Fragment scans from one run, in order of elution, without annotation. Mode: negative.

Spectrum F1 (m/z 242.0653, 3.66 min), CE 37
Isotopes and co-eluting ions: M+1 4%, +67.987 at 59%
Large (> 20 %) | 78.9595, 102.0563, 170.0447, 174.0775
Small (≤ 20 %) | 53.0425

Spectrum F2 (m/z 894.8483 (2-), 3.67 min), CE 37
Large (> 20 %) | 112.9861, 248.9604, 316.9488
Small (≤ 20 %) | 55.9970, 61.9677, 72.6943, 86.9812, 88.1398, 91.0841, 104.7532, 107.6041, 150.7533, 154.5034, 180.9733, 190.6816, 198.4562, 229.6532, 256.3939, 350.7402, 353.4805, 384.9374, 1068.6294, 1191.4923, 1211.4739, 1650.4701

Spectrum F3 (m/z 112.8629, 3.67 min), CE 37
Large (> 20 %) | 50.6820, 53.2747, 58.6689, 72.1491, 84.9911, 90.7015, 98.5361

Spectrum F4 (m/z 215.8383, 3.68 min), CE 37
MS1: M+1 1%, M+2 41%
Large (> 20 %) | 126.9054, 215.8385
Small (≤ 20 %) | 61.1816, 72.1121, 77.6261, 84.2300, 116.3379, 118.9284

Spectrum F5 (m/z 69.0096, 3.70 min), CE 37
Large (> 20 %) | 64.7783, 69.0096

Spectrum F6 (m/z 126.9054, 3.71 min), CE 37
Large (> 20 %) | 126.9055

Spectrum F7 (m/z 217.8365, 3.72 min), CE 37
Large (> 20 %) | 126.9057, 217.8370
Small (≤ 20 %) | 108.9562

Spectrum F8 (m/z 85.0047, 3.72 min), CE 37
Large (> 20 %) | 74.7908, 85.0045

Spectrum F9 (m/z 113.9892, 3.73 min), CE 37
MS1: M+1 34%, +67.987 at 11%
Large (> 20 %) | 52.4579, 72.7143, 80.4852

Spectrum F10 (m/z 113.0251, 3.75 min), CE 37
Large (> 20 %) | 50.5471, 51.1587, 55.0546, 57.2964, 58.8284, 63.6697, 68.9961, 84.9911

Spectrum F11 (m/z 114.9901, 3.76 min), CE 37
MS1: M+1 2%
Large (> 20 %) | 64.8665, 71.6609, 81.7850, 95.6064

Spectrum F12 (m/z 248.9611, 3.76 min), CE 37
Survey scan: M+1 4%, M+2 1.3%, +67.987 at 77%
Large (> 20 %) | 112.9859, 113.9896
Small (≤ 20 %) | 58.6560, 62.2110, 83.2271

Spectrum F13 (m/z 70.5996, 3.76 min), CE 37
Large (> 20 %) | 51.3766, 53.4379

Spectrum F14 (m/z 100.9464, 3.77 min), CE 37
Large (> 20 %) | 100.9464
Small (≤ 20 %) | 52.7275, 84.5756, 84.9518, 97.3903

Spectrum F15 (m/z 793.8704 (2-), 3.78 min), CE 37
Large (> 20 %) | 71.2378, 112.9860, 248.9616, 316.9488
Small (≤ 20 %) | 56.2566, 92.9229, 113.9895, 139.8853, 160.5383, 180.9736, 183.7912, 194.6228, 249.9643, 317.9515, 352.3979, 377.3692, 384.9344, 594.9617, 688.0108, 697.9800, 725.3468

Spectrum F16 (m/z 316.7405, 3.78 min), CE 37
Large (> 20 %) | 112.9861
Small (≤ 20 %) | 126.9058, 180.9736, 316.7403

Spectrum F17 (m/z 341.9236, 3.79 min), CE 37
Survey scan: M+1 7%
Large (> 20 %) | 126.9054
Small (≤ 20 %) | 63.0428, 74.1030, 78.1076, 156.0907, 236.9852

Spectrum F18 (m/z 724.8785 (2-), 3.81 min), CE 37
Large (> 20 %) | 112.9860, 248.9613, 316.9491
Small (≤ 20 %) | 71.2287, 180.9735, 384.9372, 452.9247

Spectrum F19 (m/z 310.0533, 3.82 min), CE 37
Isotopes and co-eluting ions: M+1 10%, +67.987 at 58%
Large (> 20 %) | 79.0115, 126.0560, 170.0438, 174.0775, 185.0094

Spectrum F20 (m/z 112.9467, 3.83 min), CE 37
Large (> 20 %) | 68.9957, 84.9910
Small (≤ 20 %) | 52.7947, 56.0891, 85.6036

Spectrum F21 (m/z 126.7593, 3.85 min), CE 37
Large (> 20 %) | 126.9054
Small (≤ 20 %) | 127.0492

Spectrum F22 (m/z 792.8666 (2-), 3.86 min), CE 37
Large (> 20 %) | 112.9860, 248.9611, 316.9491, 384.9379
Small (≤ 20 %) | 51.3020, 180.9738, 184.2504, 206.7305, 407.1714, 452.9237, 494.2140, 727.5829, 805.8299

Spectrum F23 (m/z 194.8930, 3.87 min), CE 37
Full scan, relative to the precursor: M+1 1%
Large (> 20 %) | 126.9054
Small (≤ 20 %) | 194.8941

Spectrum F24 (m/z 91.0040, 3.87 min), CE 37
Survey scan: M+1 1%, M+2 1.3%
Large (> 20 %) | 63.5038, 69.0986, 72.6880, 74.2690, 85.0742

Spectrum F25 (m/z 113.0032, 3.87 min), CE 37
Large (> 20 %) | 59.0442, 84.9911
Small (≤ 20 %) | 53.0976, 55.4830, 69.6265, 95.5206

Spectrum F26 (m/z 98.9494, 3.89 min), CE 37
Large (> 20 %) | 98.9494
Small (≤ 20 %) | 82.9544

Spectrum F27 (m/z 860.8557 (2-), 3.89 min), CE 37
Large (> 20 %) | 112.9860, 248.9613, 316.9492
Small (≤ 20 %) | 70.7425, 83.1809, 97.3827, 103.5517, 180.9738, 183.6381, 274.8296, 319.5762, 384.9374, 452.9249, 520.9106, 1266.7449, 1303.3494, 1638.1539

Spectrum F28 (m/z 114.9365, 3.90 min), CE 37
Large (> 20 %) | 114.9365
Small (≤ 20 %) | 52.1867, 65.8755, 72.1730, 72.4117

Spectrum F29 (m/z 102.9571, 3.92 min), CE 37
Large (> 20 %) | 59.0138
Small (≤ 20 %) | 66.4935, 71.2255, 94.3590

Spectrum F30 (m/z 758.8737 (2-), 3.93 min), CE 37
Large (> 20 %) | 112.9859, 248.9618, 316.9495
Small (≤ 20 %) | 83.6805, 180.9732, 189.2070, 283.5878, 452.1161, 479.4360, 507.1246, 773.3992, 1111.8077, 1189.3427, 1301.8378, 1395.2660

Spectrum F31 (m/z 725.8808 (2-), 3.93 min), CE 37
Large (> 20 %) | 112.9860, 248.9612, 316.9480
Small (≤ 20 %) | 50.9521, 68.5980, 97.2137, 104.5196, 113.9896, 180.9734, 213.9568, 249.9654, 256.7547, 284.5296, 317.9534, 384.9375, 426.9380, 443.4161

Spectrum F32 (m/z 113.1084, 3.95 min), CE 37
Large (> 20 %) | 68.9960, 84.9909
Small (≤ 20 %) | 50.0681, 71.9531, 84.9277

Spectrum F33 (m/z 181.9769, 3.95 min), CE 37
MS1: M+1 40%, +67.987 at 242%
Large (> 20 %) | 52.8129, 72.6924, 112.9855, 113.9900, 122.7978, 124.5232, 145.7868

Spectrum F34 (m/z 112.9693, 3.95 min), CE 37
Large (> 20 %) | 53.2123, 68.9960, 78.0722, 84.9911

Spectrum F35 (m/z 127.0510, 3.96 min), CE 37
Large (> 20 %) | 126.9054
Small (≤ 20 %) | 127.0499

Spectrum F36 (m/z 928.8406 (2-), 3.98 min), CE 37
Large (> 20 %) | 112.9860, 248.9613, 316.9501, 384.9375
Small (≤ 20 %) | 92.0888, 130.9173, 180.9742, 213.8563, 234.0866, 238.4311, 383.3846, 452.9254, 531.4166, 945.9077, 1618.3013

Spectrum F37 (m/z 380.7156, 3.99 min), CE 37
Large (> 20 %) | 126.9054
Small (≤ 20 %) | 380.7159

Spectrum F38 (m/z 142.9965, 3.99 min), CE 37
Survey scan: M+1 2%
Large (> 20 %) | 75.0091
Small (≤ 20 %) | 52.9170, 79.9546, 111.0951

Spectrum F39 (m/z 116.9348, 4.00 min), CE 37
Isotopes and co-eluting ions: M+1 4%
Large (> 20 %) | 116.9350
Small (≤ 20 %) | 72.9748, 73.0294, 105.0885

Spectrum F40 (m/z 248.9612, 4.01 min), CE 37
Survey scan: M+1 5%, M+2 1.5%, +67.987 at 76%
Large (> 20 %) | 112.9860, 114.9901, 179.0724, 232.2415

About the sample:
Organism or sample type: Mus musculus
Mass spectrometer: Thermo Q Exactive Plus Orbitrap
Treatment: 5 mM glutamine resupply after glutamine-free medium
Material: primary hepatocytes
Time: 60 min after glutamine
Genotype: wild type
Sample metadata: chromatography: Other; HILICpak VT50 2D column (150 mm x 2.0 mm, 5 µm particle size, Shodex, Japan)
Data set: GLS2KO vs WT mouse hepatocytes
Repository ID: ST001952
